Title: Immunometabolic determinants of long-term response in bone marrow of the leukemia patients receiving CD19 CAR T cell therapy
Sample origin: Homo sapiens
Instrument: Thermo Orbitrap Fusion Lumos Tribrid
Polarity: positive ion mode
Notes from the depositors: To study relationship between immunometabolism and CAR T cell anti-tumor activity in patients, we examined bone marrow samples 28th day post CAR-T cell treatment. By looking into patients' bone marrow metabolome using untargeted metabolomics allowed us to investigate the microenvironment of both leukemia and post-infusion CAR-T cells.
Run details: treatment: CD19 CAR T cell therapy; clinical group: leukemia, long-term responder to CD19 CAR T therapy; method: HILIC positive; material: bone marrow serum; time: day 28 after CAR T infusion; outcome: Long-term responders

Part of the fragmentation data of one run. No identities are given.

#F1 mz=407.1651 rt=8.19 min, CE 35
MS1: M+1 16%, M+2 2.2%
151.0474:100 279.1057:1

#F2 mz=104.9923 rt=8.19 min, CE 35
60.0805:100 45.0334:62 64.0156:54 58.0650:53 95.0489:52 44.0493:42 51.0227:41 51.9117:27 55.0177:27 61.0837:25

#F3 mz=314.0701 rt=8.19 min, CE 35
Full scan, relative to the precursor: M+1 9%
173.0296:100 164.0291:4 120.0031:2

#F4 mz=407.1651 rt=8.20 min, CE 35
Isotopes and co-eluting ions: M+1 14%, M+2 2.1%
151.0477:100 152.0510:44 173.0297:8 280.1099:1

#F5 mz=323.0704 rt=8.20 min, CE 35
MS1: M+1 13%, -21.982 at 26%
173.0296:100 89.0595:2 151.0962:1 323.0710:1

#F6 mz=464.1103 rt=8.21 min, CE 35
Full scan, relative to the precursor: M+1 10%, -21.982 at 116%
173.0296:100 323.0705:7 164.0292:3 464.1112:2 314.0703:1

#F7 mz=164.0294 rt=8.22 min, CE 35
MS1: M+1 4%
62.9815:100 120.0028:17 164.0289:6 60.0806:1

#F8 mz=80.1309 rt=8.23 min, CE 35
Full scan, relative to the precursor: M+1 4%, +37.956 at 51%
62.0884:100 44.0462:29 60.0743:25 42.0416:7 48.0745:6 70.0369:4 75.8774:4

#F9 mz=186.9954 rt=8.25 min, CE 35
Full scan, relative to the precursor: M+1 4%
104.9920:100 70.0648:25 47.9851:7 93.9324:7 48.9324:6

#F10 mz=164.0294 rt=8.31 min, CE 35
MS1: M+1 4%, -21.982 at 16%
62.9815:100 120.0028:17 164.0291:7 60.0807:3 45.0332:2 49.0387:2 125.0610:2 47.0258:2 55.9938:2 51.0715:2

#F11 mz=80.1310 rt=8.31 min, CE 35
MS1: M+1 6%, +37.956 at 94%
62.0884:100 44.0462:34 60.0743:21 42.0416:6 61.0917:6 47.9266:5 44.0046:4 42.9469:4

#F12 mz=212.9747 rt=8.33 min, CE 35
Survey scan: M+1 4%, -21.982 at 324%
62.9815:100 70.0648:41 45.0333:10 178.2873:5 149.6038:5 149.6269:5 149.5921:4 149.6382:4 149.6180:4 149.5812:4 47.2750:4 149.6126:4 41.7517:3 45.6290:3 43.1105:3 73.3883:3 68.8390:3 62.2392:3

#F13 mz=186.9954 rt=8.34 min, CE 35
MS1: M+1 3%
104.9919:100 44.0226:12 144.8356:10 48.9488:10

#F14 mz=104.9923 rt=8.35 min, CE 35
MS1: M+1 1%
60.0805:100 64.0155:90 58.0649:86 44.0493:70 95.0489:55 45.0333:45 41.0512:32 66.0757:31 77.8733:30 40.9656:28

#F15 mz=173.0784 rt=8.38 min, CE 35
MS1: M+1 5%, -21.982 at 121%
173.0780:100 86.0963:97 166.9040:44 46.0208:40 125.1647:39

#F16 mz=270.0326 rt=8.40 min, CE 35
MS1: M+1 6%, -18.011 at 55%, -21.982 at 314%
62.9815:100 70.0650:66 104.9918:49 49.0707:39 148.9193:37 190.1604:35 63.0789:34

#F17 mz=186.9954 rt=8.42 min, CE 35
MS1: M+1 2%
104.9919:100 128.8739:10 55.0540:9 147.8663:7 128.9638:7 44.0349:7 112.0373:7 45.0469:7

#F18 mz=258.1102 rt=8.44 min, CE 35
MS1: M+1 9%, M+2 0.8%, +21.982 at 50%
104.1066:100 124.9994:22 86.0961:20 60.0805:8 184.0729:4 98.9838:3 258.1096:3 45.0333:2 71.0727:2

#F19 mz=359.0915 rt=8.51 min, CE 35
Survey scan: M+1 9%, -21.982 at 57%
191.0401:100 173.0295:5 359.0918:1

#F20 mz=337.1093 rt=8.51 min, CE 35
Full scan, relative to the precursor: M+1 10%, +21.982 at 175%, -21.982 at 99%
191.0401:100 173.0295:6 84.0805:1 62.9815:1 132.0522:1

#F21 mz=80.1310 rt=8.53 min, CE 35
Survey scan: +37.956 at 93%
62.0884:100 44.0462:32 60.0743:22 42.0416:13 61.0917:9 60.0760:6 55.0086:6 42.0152:6

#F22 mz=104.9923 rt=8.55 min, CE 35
60.0805:100 64.0155:81 44.0494:69 58.0648:59 95.0488:53 93.9551:33 87.0547:32 45.0334:31 80.9207:30

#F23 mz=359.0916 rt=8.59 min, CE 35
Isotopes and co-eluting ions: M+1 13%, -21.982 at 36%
191.0401:100 173.0295:5 150.0135:2 62.9814:1 359.0914:1

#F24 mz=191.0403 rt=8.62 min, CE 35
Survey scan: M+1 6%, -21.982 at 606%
191.0397:100 62.9816:39 148.1118:32 45.0334:31 173.0287:28 176.0415:24 100.0122:24 73.0610:20 44.0541:20 103.9910:20 44.9374:19

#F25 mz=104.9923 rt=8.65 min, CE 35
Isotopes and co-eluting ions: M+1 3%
64.0155:100 58.0650:94 60.0807:88 95.0490:84 44.0494:80 45.0334:66 98.8985:56 56.0494:40 46.9273:39

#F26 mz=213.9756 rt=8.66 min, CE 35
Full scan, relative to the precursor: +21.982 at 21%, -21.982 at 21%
62.9815:100 149.6202:40 149.6062:36 149.5955:25 149.6305:24 81.0696:21 178.2875:20 41.2330:19 67.1985:19 98.4205:19 70.3635:18 58.0206:17 172.4956:17 200.4525:17 80.1768:15 74.3246:15

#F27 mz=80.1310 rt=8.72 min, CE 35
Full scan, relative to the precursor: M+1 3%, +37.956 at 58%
62.0884:100 44.0462:34 60.0743:23 42.0416:9 48.0745:7 61.0918:7 76.1025:7 45.9337:6 71.9386:6 46.0126:6

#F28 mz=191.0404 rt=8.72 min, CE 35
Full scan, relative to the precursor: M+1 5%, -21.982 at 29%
191.0403:100 62.9815:95 148.1119:52 173.0294:38 45.0333:34 87.0438:33 78.0488:32

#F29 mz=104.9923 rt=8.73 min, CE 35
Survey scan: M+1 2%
44.0493:100 60.0805:96 58.0650:96 64.0155:80 77.0385:50 95.0489:49 45.0333:48 100.9577:48 45.9230:47 52.9720:43 91.9101:43

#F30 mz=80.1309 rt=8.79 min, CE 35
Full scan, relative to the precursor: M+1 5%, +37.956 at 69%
62.0884:100 44.0462:32 60.0743:25 42.0416:14 71.8756:7 61.0917:6 58.0696:6
